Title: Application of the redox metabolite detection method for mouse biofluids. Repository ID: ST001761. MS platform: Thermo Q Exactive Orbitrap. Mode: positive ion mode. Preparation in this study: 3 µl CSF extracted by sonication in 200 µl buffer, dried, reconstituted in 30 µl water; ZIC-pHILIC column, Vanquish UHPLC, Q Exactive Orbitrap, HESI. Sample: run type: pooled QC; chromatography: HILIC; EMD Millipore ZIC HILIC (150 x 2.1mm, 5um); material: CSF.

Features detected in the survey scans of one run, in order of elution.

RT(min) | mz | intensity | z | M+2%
4.43 | 273.253 | 2.5e4 | - | -
4.43 | 314.146 | 2.2e4 | - | -
4.45 | 275.258 | 2.9e4 | - | -
4.45 | 184.097 | 2.7e4 | - | -
4.45 | 109.101 | 2.7e4 | - | -
4.45 | 795.724 | 2.3e4 | - | -
4.48 | 139.050 | 1.1e5 | - | -
4.48 | 600.519 | 8.4e4 | - | -
4.48 | 906.844 | 5.2e4 | - | -
4.48 | 298.184 | 4.0e4 | - | -
4.48 | 127.039 | 4.0e4 | - | -
4.48 | 839.914 | 4.0e4 | - | -
4.48 | 271.092 | 3.9e4 | - | -
4.48 | 752.513 | 3.4e4 | - | -
4.48 | 475.012 | 3.2e4 | - | -
4.48 | 126.066 | 3.0e4 | - | -
4.50 | 136.062 | 7.7e4 | - | -
4.50 | 493.408 | 5.2e4 | - | -
4.50 | 190.050 | 4.9e4 | - | -
4.50 | 510.311 | 4.4e4 | - | -
4.50 | 425.287 | 4.1e4 | - | -
4.50 | 849.771 | 4.1e4 | - | -
4.50 | 825.771 | 3.8e4 | - | -
4.50 | 362.211 | 3.5e4 | - | -
4.50 | 665.465 | 3.4e4 | - | -
4.50 | 294.263 | 2.8e4 | - | -
4.50 | 287.221 | 2.5e4 | - | -
4.50 | 792.706 | 2.4e4 | - | -
4.53 | 466.907 | 4.7e4 | - | -
4.53 | 127.050 | 3.4e4 | - | -
4.53 | 256.175 | 2.7e4 | - | -
4.53 | 247.226 | 2.3e4 | - | -
4.55 | 144.175 | 2.9e4 | - | -
4.58 | 191.067 | 5.8e4 | - | -
4.58 | 354.124 | 4.7e4 | - | -
4.58 | 449.293 | 3.5e4 | - | -
4.58 | 115.086 | 3.3e4 | - | -
4.58 | 838.781 | 3.1e4 | - | -
4.58 | 901.802 | 3.0e4 | - | -
4.58 | 317.149 | 2.6e4 | - | -
4.58 | 658.509 | 2.4e4 | - | -
4.58 | 181.122 | 2.4e4 | - | -
4.58 | 232.081 | 2.1e4 | - | -
4.60 | 838.912 | 1.1e5 | - | -
4.60 | 472.339 | 6.0e4 | - | -
4.60 | 932.858 | 5.7e4 | - | -
4.60 | 192.087 | 4.8e4 | - | -
4.60 | 851.787 | 4.8e4 | - | -
4.60 | 875.786 | 4.4e4 | - | -
4.60 | 794.721 | 4.3e4 | - | -
4.60 | 173.092 | 4.0e4 | - | -
4.60 | 167.045 | 3.4e4 | - | -
4.60 | 907.847 | 3.4e4 | - | -
4.60 | 205.137 | 3.0e4 | - | -
4.60 | 345.087 | 2.5e4 | - | -
4.60 | 780.705 | 2.4e4 | - | -
4.60 | 137.035 | 2.3e4 | - | -
4.63 | 141.113 | 1.0e5 | - | -
4.63 | 138.055 | 3.4e4 | - | -
4.63 | 203.143 | 2.2e4 | - | -
4.65 | 820.737 | 5.0e4 | - | -
4.65 | 227.175 | 2.8e4 | - | -
4.68 | 186.076 | 4.9e4 | - | -
4.68 | 177.055 | 4.1e4 | - | -
4.68 | 456.917 | 3.0e4 | - | -
4.68 | 322.258 | 2.5e4 | - | -
4.70 | 111.092 | 1.2e5 | - | -
4.70 | 166.072 | 6.1e4 | - | -
4.70 | 242.222 | 5.7e4 | - | -
4.70 | 400.254 | 4.5e4 | - | -
4.70 | 155.045 | 3.4e4 | - | -
4.70 | 853.889 | 3.3e4 | - | -
4.70 | 185.165 | 2.8e4 | - | -
4.70 | 125.107 | 2.8e4 | - | -
4.73 | 304.205 | 2.7e4 | - | -
4.73 | 312.228 | 2.7e4 | - | -
4.73 | 72.081 | 2.6e4 | - | -
4.75 | 520.436 | 4.2e4 | - | -
4.75 | 218.138 | 4.1e4 | - | -
4.75 | 171.029 | 3.4e4 | - | -
4.75 | 685.201 | 2.7e4 | - | -
4.77 | 123.092 | 4.9e4 | - | -
4.77 | 127.075 | 2.8e4 | - | -
4.80 | 930.847 | 1.1e5 | - | -
4.80 | 431.384 | 6.9e4 | - | -
4.80 | 834.752 | 3.9e4 | - | -
4.80 | 173.119 | 3.8e4 | - | -
4.80 | 601.522 | 3.8e4 | - | -
4.80 | 319.284 | 2.6e4 | - | -
4.82 | 822.753 | 7.8e4 | - | -
4.82 | 852.887 | 7.8e4 | - | -
4.82 | 836.767 | 4.6e4 | - | -
4.82 | 229.235 | 4.1e4 | - | -
4.82 | 864.798 | 3.5e4 | - | -
4.82 | 149.013 | 3.3e4 | - | -
4.82 | 407.129 | 3.2e4 | - | -
4.82 | 901.803 | 3.1e4 | - | -
4.82 | 768.705 | 2.5e4 | - | -
4.85 | 193.083 | 9.2e4 | - | -
4.85 | 226.159 | 4.1e4 | - | -
4.85 | 91.054 | 2.5e4 | - | -
4.87 | 252.159 | 3.5e4 | - | -
4.87 | 337.143 | 2.9e4 | - | -
4.87 | 445.119 | 2.8e4 | - | -
4.87 | 162.099 | 2.5e4 | - | -
4.87 | 142.086 | 2.5e4 | - | -
4.87 | 929.833 | 2.4e4 | - | -
4.87 | 229.086 | 2.1e4 | - | -
4.90 | 150.076 | 8.8e4 | - | -
4.90 | 905.834 | 7.3e4 | - | -
4.90 | 242.066 | 6.3e4 | - | -
4.90 | 141.066 | 5.9e4 | - | -
4.90 | 712.643 | 4.2e4 | - | -
4.90 | 253.179 | 4.0e4 | - | -
4.90 | 230.113 | 3.5e4 | - | -
4.90 | 854.886 | 3.4e4 | - | -
4.90 | 810.752 | 3.4e4 | - | -
4.90 | 181.053 | 3.0e4 | - | -
4.90 | 496.420 | 2.9e4 | - | -
4.90 | 75.093 | 2.9e4 | - | -
4.90 | 795.725 | 2.4e4 | - | -
4.90 | 478.388 | 2.3e4 | - | -
4.92 | 168.138 | 2.7e4 | - | -
4.95 | 111.081 | 6.6e4 | - | -
4.95 | 453.075 | 4.3e4 | - | -
4.95 | 305.303 | 4.0e4 | - | -
4.95 | 422.383 | 3.9e4 | - | -
4.95 | 118.065 | 3.5e4 | - | -
4.95 | 616.477 | 3.0e4 | - | -
4.95 | 600.467 | 2.7e4 | - | -
4.95 | 682.596 | 2.4e4 | - | -
4.95 | 185.117 | 2.3e4 | - | -
4.97 | 904.830 | 1.2e5 | - | -
4.97 | 241.154 | 1.0e5 | - | -
4.97 | 630.048 | 7.0e4 | - | -
4.97 | 140.079 | 5.3e4 | - | -
4.97 | 824.767 | 4.6e4 | - | -
4.97 | 928.830 | 4.2e4 | - | -
4.97 | 452.394 | 4.1e4 | - | -
4.97 | 804.942 | 4.1e4 | - | -
4.97 | 202.035 | 3.8e4 | - | -
4.97 | 280.104 | 3.1e4 | - | -
4.97 | 278.268 | 2.8e4 | - | -
4.97 | 410.186 | 2.7e4 | - | -
4.97 | 740.674 | 2.5e4 | - | -
4.97 | 103.955 | 2.4e4 | - | -
4.97 | 166.107 | 2.4e4 | - | -
4.97 | 475.952 | 2.3e4 | - | -
5.00 | 878.814 | 8.7e4 | 1 | -
5.00 | 931.851 | 7.8e4 | - | -
5.00 | 850.783 | 7.7e4 | - | -
5.00 | 355.284 | 3.6e4 | - | -
5.00 | 612.181 | 3.6e4 | - | -
5.00 | 839.913 | 3.2e4 | - | -
5.00 | 304.205 | 2.7e4 | - | -
5.00 | 483.408 | 2.6e4 | - | -
5.00 | 197.154 | 2.5e4 | - | -
5.00 | 122.060 | 2.4e4 | - | -
5.02 | 621.439 | 3.9e4 | - | -
5.02 | 852.796 | 3.7e4 | - | -
5.02 | 333.299 | 2.8e4 | - | -
5.02 | 128.071 | 2.6e4 | - | -
5.05 | 476.394 | 1.2e5 | - | -
5.05 | 173.165 | 6.3e4 | - | -
5.05 | 229.154 | 6.0e4 | - | -
5.05 | 684.612 | 5.2e4 | - | -
5.05 | 301.139 | 5.2e4 | - | -
5.05 | 432.237 | 4.5e4 | - | -
5.05 | 535.265 | 4.4e4 | - | -
5.05 | 149.060 | 4.2e4 | - | -
5.05 | 370.431 | 3.9e4 | - | -
5.05 | 334.337 | 3.7e4 | - | -
5.05 | 174.040 | 3.4e4 | - | -
5.05 | 147.076 | 3.2e4 | - | -
5.05 | 125.096 | 3.1e4 | - | -
5.05 | 417.376 | 3.1e4 | - | -
5.05 | 240.180 | 2.9e4 | - | -
5.05 | 212.149 | 2.6e4 | - | -
5.05 | 203.143 | 2.5e4 | - | -
5.07 | 157.061 | 4.7e4 | - | -
5.07 | 317.149 | 2.7e4 | - | -
5.07 | 172.141 | 2.6e4 | - | -
5.10 | 185.056 | 4.3e4 | - | -
5.10 | 143.040 | 2.9e4 | - | -
5.10 | 404.235 | 2.8e4 | - | -
5.10 | 242.284 | 2.7e4 | - | -
5.10 | 205.137 | 2.6e4 | - | -
5.10 | 657.585 | 2.5e4 | - | -
5.10 | 369.351 | 2.2e4 | - | -
5.10 | 191.111 | 2.2e4 | - | -
5.12 | 244.190 | 4.6e4 | - | -
5.12 | 286.186 | 3.0e4 | - | -
5.12 | 122.096 | 2.7e4 | - | -
5.12 | 236.059 | 2.5e4 | - | -
5.12 | 170.117 | 2.5e4 | - | -
5.12 | 79.021 | 2.2e4 | - | -
5.15 | 138.055 | 3.1e4 | - | -
5.15 | 123.080 | 2.2e4 | - | -
5.17 | 231.097 | 8.8e4 | - | -
5.17 | 408.971 | 4.9e4 | - | -
5.17 | 352.123 | 3.8e4 | - | -
5.17 | 126.055 | 2.5e4 | - | -
5.17 | 153.127 | 2.3e4 | - | -
5.17 | 480.233 | 2.3e4 | - | -
5.20 | 182.104 | 1.1e5 | - | -
5.20 | 573.491 | 1.1e5 | - | -
5.20 | 374.105 | 3.4e4 | - | -
5.20 | 332.005 | 2.8e4 | - | -
5.20 | 432.387 | 2.2e4 | - | -
5.22 | 273.119 | 9.2e4 | - | -
5.22 | 459.975 | 2.8e4 | - | -
5.25 | 858.896 | 7.2e4 | - | -
5.25 | 169.122 | 3.1e4 | - | -
5.25 | 158.190 | 2.9e4 | - | -
5.25 | 279.180 | 2.9e4 | - | -
5.25 | 280.162 | 2.7e4 | - | -
5.25 | 141.051 | 2.5e4 | - | -
5.25 | 138.043 | 2.3e4 | - | -
5.27 | 143.154 | 6.9e4 | - | -
5.27 | 232.081 | 3.7e4 | - | -
5.27 | 141.139 | 2.5e4 | - | -
5.27 | 837.770 | 2.5e4 | - | -
5.27 | 629.552 | 2.0e4 | - | -
5.27 | 203.143 | 1.9e4 | - | -
5.30 | 465.376 | 7.7e4 | - | -
5.30 | 159.028 | 6.5e4 | - | -
5.30 | 574.494 | 2.6e4 | - | -
5.30 | 708.512 | 2.1e4 | - | -
5.32 | 270.315 | 3.6e4 | - | -
5.32 | 337.144 | 3.4e4 | - | -
5.32 | 224.083 | 2.8e4 | - | -
5.32 | 191.111 | 2.7e4 | - | -
5.32 | 196.126 | 2.5e4 | - | -
5.32 | 933.863 | 2.3e4 | - | -
5.32 | 277.237 | 2.2e4 | - | -
5.32 | 185.154 | 2.2e4 | - | -
5.32 | 214.071 | 2.1e4 | - | -
5.35 | 862.782 | 3.6e4 | - | -
5.35 | 464.143 | 2.9e4 | - | -
5.35 | 250.092 | 2.6e4 | - | -
5.37 | 437.345 | 9.7e4 | - | -
5.37 | 185.165 | 2.5e4 | - | -
5.37 | 138.055 | 2.5e4 | - | -
5.37 | 180.159 | 2.5e4 | - | -
5.37 | 166.107 | 2.4e4 | - | -
5.37 | 160.181 | 2.3e4 | - | -
5.37 | 168.138 | 2.3e4 | - | -
5.39 | 308.097 | 7.1e4 | - | -
5.39 | 247.092 | 6.4e4 | - | -
5.39 | 456.917 | 4.9e4 | - | -
5.39 | 308.279 | 3.8e4 | - | -
5.39 | 252.123 | 3.0e4 | - | -
5.39 | 74.060 | 2.5e4 | - | -
5.39 | 466.410 | 2.4e4 | - | -
5.39 | 406.279 | 2.3e4 | - | -
5.39 | 853.888 | 1.9e4 | - | -
5.42 | 374.062 | 6.0e4 | - | -
5.42 | 452.394 | 4.2e4 | - | -
5.42 | 188.129 | 4.1e4 | - | -
5.42 | 444.308 | 3.8e4 | - | -
5.42 | 306.300 | 3.6e4 | - | -
5.42 | 483.408 | 3.2e4 | - | -
5.42 | 685.616 | 3.2e4 | - | -
5.42 | 332.999 | 2.6e4 | - | -
5.44 | 372.065 | 6.3e4 | - | -
5.44 | 155.081 | 4.8e4 | - | -
5.44 | 461.272 | 2.7e4 | - | -
5.44 | 181.122 | 2.4e4 | - | -
5.44 | 849.771 | 2.3e4 | - | -
5.47 | 372.319 | 2.3e4 | - | -
5.47 | 329.159 | 1.9e4 | - | -
5.49 | 358.201 | 3.7e4 | - | -
5.49 | 317.149 | 2.7e4 | - | -
5.49 | 111.117 | 2.4e4 | - | -
5.49 | 116.071 | 2.0e4 | - | -
5.49 | 200.201 | 1.7e4 | - | -
5.52 | 708.486 | 5.4e4 | - | -
5.52 | 165.062 | 3.4e4 | - | -
5.52 | 279.180 | 3.3e4 | - | -
5.52 | 181.040 | 2.9e4 | - | -
5.52 | 121.072 | 2.6e4 | - | -
5.52 | 137.071 | 2.6e4 | - | -
5.52 | 251.070 | 2.2e4 | - | -
5.52 | 473.102 | 2.2e4 | - | -
5.52 | 123.080 | 2.0e4 | - | -
5.54 | 417.040 | 5.8e4 | - | -
5.54 | 616.477 | 3.6e4 | - | -
5.54 | 240.180 | 3.3e4 | - | -
5.54 | 425.287 | 3.3e4 | - | -
5.54 | 120.102 | 3.1e4 | - | -
5.54 | 305.171 | 2.5e4 | - | -
5.54 | 880.877 | 2.3e4 | - | -
5.54 | 160.120 | 2.2e4 | - | -
5.54 | 91.054 | 2.1e4 | - | -
5.54 | 156.102 | 1.9e4 | - | -
5.57 | 416.373 | 8.6e4 | - | -
5.57 | 285.200 | 3.9e4 | - | -
5.57 | 237.169 | 3.8e4 | - | -
5.57 | 157.122 | 2.5e4 | - | -
5.57 | 126.091 | 2.5e4 | - | -
5.57 | 217.107 | 2.2e4 | - | -
5.62 | 86.096 | 8.8e4 | - | -
5.62 | 74.099 | 6.1e4 | - | -
5.62 | 159.076 | 3.9e4 | - | -
5.62 | 685.201 | 2.9e4 | - | -
5.62 | 293.195 | 2.5e4 | - | -
5.62 | 445.120 | 2.4e4 | - | -
5.64 | 138.116 | 6.4e4 | - | -
5.64 | 556.441 | 4.4e4 | - | -
5.64 | 273.253 | 4.0e4 | - | -
5.64 | 225.196 | 3.5e4 | - | -
5.64 | 220.177 | 3.0e4 | - | -
5.64 | 275.258 | 3.0e4 | - | -
5.64 | 287.221 | 2.9e4 | - | -
5.64 | 294.264 | 2.6e4 | - | -
5.64 | 144.175 | 2.6e4 | - | -
5.64 | 273.071 | 2.2e4 | - | -
5.64 | 710.627 | 1.7e4 | - | -
5.67 | 177.055 | 3.4e4 | - | -
5.67 | 334.337 | 2.9e4 | - | -
5.67 | 262.165 | 2.8e4 | - | -
5.67 | 242.284 | 2.5e4 | - | -
5.67 | 127.112 | 2.5e4 | - | -
5.67 | 300.201 | 2.4e4 | - | -
5.67 | 174.112 | 2.1e4 | - | -
5.69 | 98.984 | 5.4e4 | - | -
5.69 | 220.182 | 3.4e4 | - | -
5.69 | 658.508 | 2.5e4 | - | -
5.69 | 875.786 | 2.2e4 | - | -
5.69 | 79.021 | 1.7e4 | - | -
5.72 | 657.584 | 3.1e4 | - | -
5.72 | 277.237 | 2.8e4 | - | -
5.72 | 170.118 | 2.5e4 | - | -
5.72 | 228.207 | 2.4e4 | - | -
5.72 | 137.096 | 1.8e4 | - | -
5.74 | 180.159 | 2.6e4 | - | -
5.77 | 128.953 | 1.1e5 | - | -
5.77 | 291.252 | 3.4e4 | - | -
5.77 | 340.267 | 2.5e4 | - | -
5.77 | 166.107 | 2.3e4 | - | -
5.77 | 880.875 | 2.2e4 | - | -
5.77 | 185.154 | 2.1e4 | - | -
5.79 | 326.378 | 3.6e4 | - | -
5.79 | 600.467 | 3.2e4 | - | -
5.79 | 186.076 | 2.9e4 | - | -
5.79 | 151.144 | 2.6e4 | - | -
5.79 | 405.299 | 2.4e4 | - | -
5.79 | 230.175 | 2.2e4 | - | -
5.82 | 278.268 | 2.9e4 | - | -
5.82 | 142.086 | 2.7e4 | - | -
5.82 | 118.068 | 2.7e4 | - | -
5.82 | 160.181 | 2.5e4 | - | -
5.82 | 510.311 | 2.4e4 | - | -
5.82 | 180.087 | 2.1e4 | - | -
5.82 | 212.164 | 2.0e4 | - | -
5.84 | 203.143 | 3.2e4 | - | -
5.84 | 127.075 | 3.0e4 | - | -
5.84 | 269.124 | 2.9e4 | - | -
5.84 | 278.086 | 2.1e4 | - | -
5.84 | 319.284 | 2.1e4 | - | -
5.87 | 442.938 | 3.5e4 | - | -
5.87 | 138.055 | 3.0e4 | - | -
5.87 | 337.143 | 2.2e4 | - | -
5.89 | 632.969 | 3.7e4 | - | -
5.89 | 124.039 | 3.5e4 | - | -
5.89 | 280.162 | 3.0e4 | - | -
5.89 | 202.119 | 2.8e4 | - | -
5.89 | 144.175 | 2.2e4 | - | -
5.92 | 173.056 | 1.0e5 | - | -
5.92 | 247.226 | 3.1e4 | - | -
5.92 | 341.218 | 3.1e4 | - | -
5.92 | 312.228 | 2.8e4 | - | -
5.92 | 129.104 | 2.6e4 | - | -
5.92 | 417.238 | 2.3e4 | - | -
5.92 | 432.105 | 2.3e4 | - | -
5.92 | 91.054 | 2.0e4 | - | -
5.94 | 462.925 | 5.1e4 | - | -
5.94 | 213.196 | 2.7e4 | - | -
5.97 | 218.113 | 7.4e4 | - | -
5.97 | 127.073 | 6.3e4 | - | -
5.97 | 259.092 | 5.3e4 | - | -
5.97 | 654.951 | 4.3e4 | - | -
5.97 | 540.446 | 3.1e4 | - | -
5.97 | 665.465 | 2.9e4 | - | -
5.97 | 197.154 | 2.5e4 | - | -
5.99 | 441.946 | 6.6e4 | - | -
5.99 | 322.258 | 4.4e4 | - | -
5.99 | 314.146 | 4.2e4 | - | -
5.99 | 307.043 | 3.2e4 | - | -
5.99 | 475.952 | 2.5e4 | - | -
6.02 | 449.348 | 1.2e5 | - | -
6.02 | 450.933 | 8.8e4 | - | -
6.02 | 127.087 | 5.2e4 | - | -
6.02 | 87.092 | 3.9e4 | - | -
6.02 | 459.975 | 3.5e4 | - | -
6.02 | 171.076 | 3.4e4 | - | -
6.02 | 344.227 | 3.1e4 | - | -
6.02 | 195.038 | 3.0e4 | - | -
6.02 | 304.205 | 2.9e4 | - | -
6.02 | 74.068 | 2.6e4 | - | -
